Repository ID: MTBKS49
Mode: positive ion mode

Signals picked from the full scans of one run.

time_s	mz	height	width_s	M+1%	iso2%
483	522.117	4.5e1	8	-	-
484	100.959	4.1e1	16	-	-
484	141.983	3.3e1	5	-	-
486	140.997	6.3e1	4	-	-
488	147.937	1.0e2	16	-	-
490	149.026	4.6e1	6	-	-
491	119.960	3.1e1	17	-	-
492	140.996	7.9e1	5	-	-
492	228.196	5.4e1	12	-	-
492	443.271	3.7e1	10	32	-
493	149.023	4.2e1	15	-	-
494	154.967	7.4e1	144	-	-
494	142.993	3.5e1	6	-	-
494	137.965	6.5e1	60	-	-
495	465.687	3.7e1	3	-	-
496	141.959	5.6e1	8	-	-
496	297.081	3.2e1	8	26	-
498	186.981	7.3e1	6	-	-
498	181.123	5.4e1	8	-	-
498	465.682	4.3e1	10	52	-
498	637.265	4.1e1	12	-	-
499	156.992	3.5e1	5	-	-
499	158.154	3.0e1	9	-	-
500	140.953	8.8e1	6	-	-
500	944.359	3.5e1	13	-	-
501	151.098	3.0e1	10	-	-
501	158.963	7.2e1	24	-	-
503	111.521	4.3e1	11	-	-
504	281.172	7.0e1	10	17	-
507	141.957	5.1e1	15	-	-
507	142.989	4.2e1	4	-	-
510	186.981	7.9e1	11	-	-
511	140.997	5.9e1	6	-	-
512	100.958	4.2e1	18	-	-
514	221.174	7.5e1	10	-	-
514	140.994	9.9e1	18	-	-
514	182.963	7.0e1	32	-	-
514	142.991	4.3e1	14	-	-
515	236.165	4.9e1	6	-	-
518	125.966	6.7e1	41	-	-
518	158.964	6.8e1	24	-	-
518	100.961	3.3e1	5	-	-
520	141.986	3.3e1	9	-	-
520	140.952	8.7e1	32	-	-
520	177.057	4.5e1	5	-	-
522	100.958	3.7e1	29	-	-
524	140.993	9.6e1	8	-	-
526	149.933	9.4e1	106	-	-
526	177.057	5.0e1	4	-	-
527	149.027	4.2e1	5	-	-
528	288.290	6.9e1	7	-	-
529	141.984	4.0e1	11	-	-
530	114.959	4.9e1	62	-	-
530	101.072	3.6e1	48	-	-
530	243.882	3.3e1	5	-	-
532	142.989	4.4e1	8	-	-
535	186.981	7.2e1	11	-	-
535	135.972	3.1e1	18	-	-
536	297.081	3.3e1	16	-	-
536	140.996	7.7e1	4	-	-
536	158.963	6.5e1	38	-	-
538	142.993	4.1e1	9	-	-
540	177.054	1.3e2	18	-	-
540	112.520	3.3e1	5	-	-
540	101.074	3.0e1	4	-	-
542	140.953	7.4e1	7	-	-
544	141.986	4.2e1	6	-	-
544	187.924	3.6e1	13	-	-
545	481.670	5.7e1	9	-	-
545	149.024	9.7e1	16	-	-
545	142.991	4.8e1	6	-	-
546	140.991	9.1e1	3	-	-
549	141.982	3.9e1	4	-	-
551	140.955	7.8e1	5	-	-
552	142.988	4.3e1	6	-	-
552	186.981	6.9e1	25	-	-
554	243.884	4.7e1	28	-	-
555	140.952	7.5e1	7	-	-
555	100.957	3.7e1	15	-	-
555	187.928	3.6e1	4	-	-
556	125.968	4.5e1	4	-	-
556	289.295	3.0e1	3	-	-
558	297.082	3.2e1	15	-	-
558	178.989	4.5e1	8	-	-
559	142.992	4.8e1	9	-	-
559	100.962	3.6e1	6	-	-
559	182.961	6.3e1	3	-	-
559	187.923	3.5e1	9	-	-
560	140.995	8.3e1	17	-	-
560	140.953	7.2e1	45	-	-
560	178.991	4.8e1	77	21	-
560	156.988	3.1e1	17	-	-
561	147.934	9.8e1	60	-	-
562	114.959	3.9e1	12	-	-
562	125.966	6.2e1	75	-	-
563	831.315	3.3e1	12	48	-
564	243.882	5.3e1	8	-	-
564	135.926	3.1e1	6	-	-
565	153.961	3.1e1	15	-	-
565	288.289	4.7e1	11	17	-
